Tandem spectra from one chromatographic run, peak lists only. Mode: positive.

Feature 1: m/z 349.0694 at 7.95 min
[274.0385:100], [260.0775:83], [278.0880:53], [220.0807:42], [116.0011:36], [97.9905:27], [171.9919:24], [191.0021:23], [219.0512:22], [261.1071:21],
[279.1174:19], [207.0512:18], [261.0605:17], [231.0328:16]

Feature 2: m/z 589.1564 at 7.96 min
[343.0564:100], [589.1575:34], [299.0670:34], [325.0469:33], [258.0405:13], [272.0198:9], [545.1671:7], [309.0801:6], [571.1411:5], [461.0946:5],
[453.1028:4], [269.0055:4], [107.9660:4], [250.9923:4]

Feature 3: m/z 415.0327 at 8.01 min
[344.9747:100], [91.0564:93], [73.0460:60], [415.0351:26], [313.2028:9], [326.9661:7], [107.9656:7], [331.2128:5], [345.0244:3], [295.1931:3],
[61.0098:2], [75.0253:2], [80.9471:2]

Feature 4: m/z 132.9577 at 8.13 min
[105.0024:100], [86.9920:76], [68.9815:45], [119.0180:18], [123.0129:15], [104.9069:8], [105.0690:7], [56.9417:6], [91.0232:5], [72.9365:4],
[101.0076:3], [91.0535:3], [58.9973:2], [77.0077:2]

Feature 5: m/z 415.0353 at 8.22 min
[344.9749:100], [91.0565:97], [73.0460:61], [415.0348:21], [313.2032:10], [326.9652:7], [107.9659:5], [331.2148:5], [61.0100:3], [345.0238:3],
[344.9257:3]

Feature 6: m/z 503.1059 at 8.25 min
[299.0602:100], [167.0546:65], [344.9746:31], [91.0569:30], [149.0442:28], [73.0464:24], [239.0937:16], [415.0339:14], [359.0267:13], [281.0504:11],
[283.0286:6], [107.9663:6], [221.0828:3], [349.1312:3]

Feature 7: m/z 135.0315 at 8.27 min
[84.9590:100], [56.9643:45], [102.9695:13], [70.9797:11], [88.9898:7], [107.0001:7], [79.0536:2], [120.9799:2]

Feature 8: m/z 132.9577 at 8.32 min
[105.0025:100], [86.9920:73], [68.9816:46], [119.0181:18], [123.0130:15], [104.9070:9], [105.0691:7], [91.0233:5], [56.9418:5], [72.9365:4],
[101.0076:4], [91.0535:3], [86.0957:2], [77.0077:2]

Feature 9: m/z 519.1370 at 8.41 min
[300.0610:100], [299.0604:86], [167.0543:54], [91.0566:32], [345.9755:28], [107.9659:27], [73.0461:27], [149.0441:20], [264.2675:20], [168.0549:19],
[344.9748:16], [502.4940:12], [281.0508:11], [416.0368:11]

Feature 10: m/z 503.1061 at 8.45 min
[299.0605:100], [167.0544:70], [344.9751:34], [149.0439:31], [91.0566:29], [73.0462:28], [415.0352:16], [239.0937:16], [359.0271:13], [281.0507:11],
[283.0296:7], [232.9843:7], [221.0832:4], [408.9908:3]

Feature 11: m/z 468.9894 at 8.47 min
[266.9597:100], [284.9702:73], [375.0168:50], [393.0255:40], [454.9736:24], [248.9492:14], [357.0074:12], [365.9218:9], [295.0610:9], [311.0553:8],
[436.9594:8], [409.0073:8], [411.0246:7], [293.0448:7]

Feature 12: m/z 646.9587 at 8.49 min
[232.9843:100], [233.9874:46], [153.0276:14], [154.0311:6], [477.9573:4], [568.0078:4], [488.0472:4], [125.9353:3], [398.0027:3], [379.9927:3],
[378.9884:2], [408.0971:2], [250.9928:2]

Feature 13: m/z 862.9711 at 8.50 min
[232.9843:100], [442.9797:11], [153.0276:11]

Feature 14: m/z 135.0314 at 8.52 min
[84.9589:100], [56.9643:45], [70.9796:12], [102.9694:12], [88.9898:8], [107.0001:8], [79.0536:4], [120.9799:2], [95.0484:2]

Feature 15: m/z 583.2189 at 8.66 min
[408.1908:100], [407.1869:41], [107.9659:22], [350.1849:14], [349.1814:7], [80.9472:5], [516.8250:4], [517.2249:4], [359.4065:3], [155.0679:3],
[77.9903:3], [73.0285:3]

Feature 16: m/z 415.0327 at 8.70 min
[344.9746:100], [91.0564:90], [73.0460:65], [415.0345:27], [326.9649:7], [313.2027:7], [107.9656:7], [61.0097:4], [345.0240:3], [80.9467:3],
[105.0723:3], [167.0548:2], [331.2115:2], [344.9014:2]

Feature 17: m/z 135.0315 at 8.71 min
[84.9589:100], [56.9643:48], [70.9797:13], [102.9694:13], [88.9898:9], [107.0001:8], [79.0536:3], [120.9799:2]

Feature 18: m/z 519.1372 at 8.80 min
[300.0609:100], [299.0605:92], [167.0545:64], [91.0566:37], [107.9659:33], [73.0461:28], [345.9748:25], [149.0439:25], [168.0550:18], [264.2682:18],
[416.0372:17], [344.9744:16], [239.0934:11], [281.0515:11]

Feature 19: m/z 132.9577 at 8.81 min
[105.0024:100], [86.9919:75], [68.9815:44], [119.0179:18], [123.0129:15], [104.9069:9], [105.0689:8], [56.9417:6], [91.0232:6], [101.0075:4],
[72.9364:4], [91.0533:3], [90.9468:3], [58.9973:3]

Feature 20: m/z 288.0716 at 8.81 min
[288.0701:100], [121.0750:33], [222.1016:32], [250.0962:30], [84.9589:18], [219.9819:6]

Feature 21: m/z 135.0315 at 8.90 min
[84.9589:100], [56.9643:49], [70.9796:15], [102.9694:13], [88.9898:10], [107.0001:8], [79.0535:3], [95.0484:3], [93.0691:2], [120.9799:2],
[91.0535:2], [107.0847:2]

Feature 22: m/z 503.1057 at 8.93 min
[299.0603:100], [167.0547:67], [149.0442:32], [344.9747:31], [91.0569:30], [73.0464:27], [415.0341:16], [239.0937:16], [359.0268:14], [281.0508:11],
[107.9662:7], [283.0288:7], [349.1327:3], [221.0839:2]

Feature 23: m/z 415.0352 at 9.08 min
[344.9748:100], [91.0565:90], [73.0460:69], [415.0349:20], [326.9662:8], [107.9657:7], [313.2031:6], [331.2143:4], [80.9471:4], [61.0099:3]

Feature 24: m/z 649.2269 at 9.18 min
[473.1951:100], [107.9661:16], [149.3423:12], [149.3206:8], [649.2242:7], [114.4909:6], [75.3674:5]

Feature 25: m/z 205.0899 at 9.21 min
[205.0898:100], [183.0767:93], [161.0637:87], [139.0506:51], [163.0268:45], [56.9643:36], [126.0429:28], [119.0007:22], [100.9902:22], [145.0164:14],
[189.0424:12], [84.9590:11], [181.0374:9], [113.0350:8]

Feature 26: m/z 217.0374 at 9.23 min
[84.9588:100], [56.9643:58], [102.9693:12], [189.0422:9], [161.0472:8], [207.0526:6], [179.0578:3], [143.0369:3], [55.0536:3], [120.9798:2]

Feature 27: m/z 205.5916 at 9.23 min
[183.0767:100], [161.0637:78], [139.0506:49], [163.0268:44], [56.9643:43], [126.0428:28], [84.9590:25], [119.0007:21], [100.9901:20], [98.9746:15],
[145.0163:12], [189.0426:12], [177.0060:12], [158.9956:9]

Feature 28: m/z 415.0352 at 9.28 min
[344.9747:100], [91.0564:90], [73.0460:68], [415.0345:23], [313.2035:7], [326.9658:7], [107.9656:5], [331.2131:5], [80.9469:4], [105.0718:3],
[345.0246:2], [210.0211:2], [61.0100:2]

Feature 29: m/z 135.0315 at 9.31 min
[84.9589:100], [56.9643:52], [70.9796:17], [102.9694:13], [88.9899:11], [107.0001:9], [79.0535:4], [95.0483:3], [120.9799:2]

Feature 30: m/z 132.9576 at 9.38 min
[105.0025:100], [86.9920:76], [68.9816:47], [119.0181:18], [123.0130:14], [104.9070:9], [105.0691:7], [56.9418:7], [91.0233:5], [72.9365:4],
[101.0077:4], [58.9974:3], [91.0535:3], [77.0077:2]

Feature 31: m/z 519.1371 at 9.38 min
[299.0603:100], [167.0546:41], [91.0569:24], [344.9749:23], [73.0464:21], [149.0442:18], [281.0502:11], [239.0935:10], [359.0272:9], [415.0348:9],
[283.0289:8], [225.0419:6], [223.0629:4], [107.9662:3]

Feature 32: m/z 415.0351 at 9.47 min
[344.9750:100], [91.0565:97], [73.0460:64], [415.0349:19], [326.9656:8], [107.9658:7], [313.2030:6], [61.0100:4], [345.0240:4], [331.2135:3],
[105.0725:3], [80.9471:3], [62.9891:2], [167.0537:2]

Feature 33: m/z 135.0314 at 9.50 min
[84.9590:100], [56.9643:51], [70.9797:18], [102.9695:13], [88.9899:11], [107.0001:9], [79.0536:3], [95.0484:2]

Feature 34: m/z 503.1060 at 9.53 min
[299.0602:100], [167.0547:64], [149.0442:33], [91.0569:30], [344.9745:30], [73.0464:28], [415.0338:15], [239.0938:14], [359.0265:13], [281.0503:12],
[283.0291:8], [107.9662:7], [221.0827:3], [349.1299:3]

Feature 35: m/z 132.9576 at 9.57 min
[105.0025:100], [86.9920:75], [68.9816:48], [119.0181:19], [123.0130:14], [104.9070:8], [105.0691:7], [56.9418:7], [91.0233:5], [72.9365:3],
[91.0535:3], [101.0076:3], [77.0077:2], [58.9974:2]

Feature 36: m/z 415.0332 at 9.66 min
[344.9748:100], [91.0565:91], [73.0460:65], [415.0347:22], [326.9646:7], [313.2034:7], [107.9658:7], [80.9470:5], [331.2147:5], [295.1938:4],
[399.0038:4], [167.0547:2], [327.8834:2], [75.0252:2]

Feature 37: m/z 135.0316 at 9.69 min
[84.9590:100], [56.9643:55], [70.9797:19], [102.9695:12], [88.9899:12], [107.0001:9], [79.0536:3], [95.0484:2], [120.9800:2]

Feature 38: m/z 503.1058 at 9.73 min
[300.0613:100], [167.0545:87], [299.0605:82], [91.0566:50], [73.0462:37], [149.0441:36], [345.9756:34], [168.0550:31], [344.9749:25], [107.9660:24],
[239.0937:20], [416.0346:19], [150.0444:16], [360.0273:14]

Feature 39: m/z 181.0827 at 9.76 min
[84.9590:100], [149.0226:13], [102.9695:13], [56.9643:9], [163.0382:7], [124.0498:4], [121.0276:3], [167.0548:2], [120.9800:2]

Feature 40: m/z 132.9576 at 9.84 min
[105.0023:100], [86.9919:76], [68.9815:47], [119.0179:19], [123.0128:16], [104.9069:8], [105.0689:7], [56.9417:5], [91.0232:5], [101.0075:4],
[72.9364:4], [91.0533:3], [77.0076:3], [58.9973:3]

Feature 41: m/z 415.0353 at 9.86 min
[344.9747:100], [91.0565:91], [73.0460:61], [415.0348:23], [313.2039:11], [107.9658:9], [326.9655:8], [89.0588:5], [331.2138:5], [80.9469:3],
[61.0098:3], [105.0724:2], [295.1932:2], [93.0359:2]

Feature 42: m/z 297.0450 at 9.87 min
[297.0448:100], [283.0291:98], [285.0453:36], [84.9589:22], [266.9989:18], [265.0205:7], [73.0462:7], [98.9745:6], [81.0694:5], [170.9960:5],
[158.9948:5], [57.0695:4], [285.0109:4], [116.9850:4]

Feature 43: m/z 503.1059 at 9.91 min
[299.0605:100], [167.0544:61], [344.9752:30], [91.0566:29], [149.0439:28], [73.0462:26], [239.0936:15], [415.0347:14], [359.0273:11], [281.0505:10],
[283.0292:7], [107.9657:6], [221.0828:3], [326.9657:3]

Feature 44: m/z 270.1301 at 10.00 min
[270.1297:100], [224.0300:23], [84.9589:18], [242.0397:9], [228.1079:6], [206.0193:6], [223.0276:5], [202.1409:4], [103.0024:4]

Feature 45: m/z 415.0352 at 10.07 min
[344.9746:100], [91.0564:93], [73.0460:68], [415.0347:23], [313.2029:8], [326.9651:7], [107.9658:7], [331.2134:5], [80.9471:5], [399.0054:4],
[105.0725:3], [344.9247:2], [345.0241:2], [75.0253:2]

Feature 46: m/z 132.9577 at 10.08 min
[105.0025:100], [86.9920:80], [68.9816:48], [119.0181:19], [123.0130:15], [104.9070:9], [56.9418:7], [105.0691:7], [91.0233:6], [101.0076:4],
[72.9365:4], [91.0535:3], [77.0077:3], [58.9974:3]

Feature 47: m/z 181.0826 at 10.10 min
[84.9589:100], [149.0224:12], [102.9694:12], [56.9643:9], [163.0380:6], [124.0496:3], [121.0276:2], [120.9799:2], [167.0545:2]

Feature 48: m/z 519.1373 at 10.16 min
[299.0600:100], [167.0545:47], [344.9745:24], [91.0568:24], [149.0441:24], [73.0463:23], [239.0938:12], [281.0502:12], [415.0349:11], [225.0417:9],
[359.0266:7], [283.0289:7], [223.0628:5], [107.9662:4]

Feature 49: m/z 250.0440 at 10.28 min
[250.0440:100], [118.9706:99], [62.9812:85], [84.9589:56], [207.0526:36], [163.0264:32], [56.9644:24], [228.1045:22], [161.0636:20], [164.9198:16],
[189.0433:15], [208.0555:15], [234.0734:14], [233.0675:14]

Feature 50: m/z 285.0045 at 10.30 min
[225.9675:100], [267.9780:49], [117.0567:34], [143.0723:24], [158.0831:8], [238.9991:6], [145.0515:6], [197.9728:5], [169.0513:5], [57.0697:4],
[285.0080:4], [211.9883:4], [268.9775:4], [187.0621:3]

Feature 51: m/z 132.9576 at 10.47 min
[105.0024:100], [86.9920:77], [68.9815:45], [119.0180:19], [123.0129:16], [104.9069:8], [105.0690:7], [56.9417:6], [91.0232:6], [101.0076:4],
[72.9365:3], [91.0534:3], [58.9973:3], [77.0077:3]

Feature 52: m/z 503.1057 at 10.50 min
[299.0600:100], [167.0545:67], [344.9745:32], [91.0568:32], [149.0441:31], [73.0463:28], [239.0935:16], [415.0337:15], [359.0265:14], [281.0499:10],
[107.9662:7], [283.0286:7], [221.0838:3], [326.9646:3]

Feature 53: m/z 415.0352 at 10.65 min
[344.9750:100], [91.0565:99], [73.0460:69], [415.0350:24], [313.2035:13], [107.9658:9], [331.2149:7], [326.9657:7], [295.1927:4], [80.9473:4],
[345.0229:4], [61.0098:4], [105.0720:3], [167.0548:3]

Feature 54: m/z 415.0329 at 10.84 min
[344.9747:100], [91.0564:92], [73.0460:69], [415.0351:26], [313.2025:9], [107.9659:7], [326.9657:6], [80.9471:4], [331.2138:4], [345.0241:4],
[61.0098:3], [75.0254:2], [118.1282:2], [113.0571:2]

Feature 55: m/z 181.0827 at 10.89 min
[84.9589:100], [102.9695:12], [149.0224:11], [56.9643:9], [163.0380:6], [124.0496:3], [120.9799:2], [121.0275:2]

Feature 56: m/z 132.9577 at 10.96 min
[105.0025:100], [86.9920:77], [68.9816:49], [119.0181:20], [123.0130:16], [104.9070:9], [105.0690:7], [56.9418:6], [91.0233:6], [101.0077:4],
[72.9365:4], [91.0534:3], [58.9974:3], [77.0078:2]

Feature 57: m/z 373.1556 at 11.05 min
[176.0810:100], [373.1597:94], [177.0841:90], [148.0498:40], [149.0530:21], [73.0464:21], [91.0569:20], [359.0267:19], [148.0863:7], [149.0896:5],
[342.9955:4], [287.0063:4], [285.0082:3], [324.9853:3]

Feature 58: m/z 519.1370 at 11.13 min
[299.0605:100], [167.0544:49], [344.9752:28], [149.0439:23], [73.0462:22], [91.0566:22], [239.0939:13], [415.0355:12], [281.0507:11], [359.0273:9],
[225.0420:9], [283.0290:8], [181.0699:4], [223.0622:4]

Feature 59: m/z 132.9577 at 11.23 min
[105.0025:100], [86.9920:77], [68.9816:46], [119.0181:19], [123.0130:16], [104.9070:8], [105.0691:7], [56.9418:6], [91.0233:5], [101.0076:4],
[72.9365:3], [58.9973:3], [91.0535:3], [77.0077:2]

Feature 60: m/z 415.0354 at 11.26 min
[344.9749:100], [91.0565:89], [73.0460:69], [415.0351:27], [313.2035:8], [107.9657:8], [326.9646:6], [331.2135:5], [80.9473:4], [345.0235:4],
[105.0723:3], [61.0099:3], [142.9369:3], [344.9244:2]

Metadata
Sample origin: Homo sapiens
Acquired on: Orbitrap Fusion Lumos
Preparation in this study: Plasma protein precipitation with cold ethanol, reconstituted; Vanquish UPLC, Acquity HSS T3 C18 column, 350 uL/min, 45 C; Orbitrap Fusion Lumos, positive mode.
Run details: method: C18 HSS T3, positive mode; material: plasma (NIST RM 8231 suite); group: suite 1 material A; extract: cold ethanol protein precipitation
Data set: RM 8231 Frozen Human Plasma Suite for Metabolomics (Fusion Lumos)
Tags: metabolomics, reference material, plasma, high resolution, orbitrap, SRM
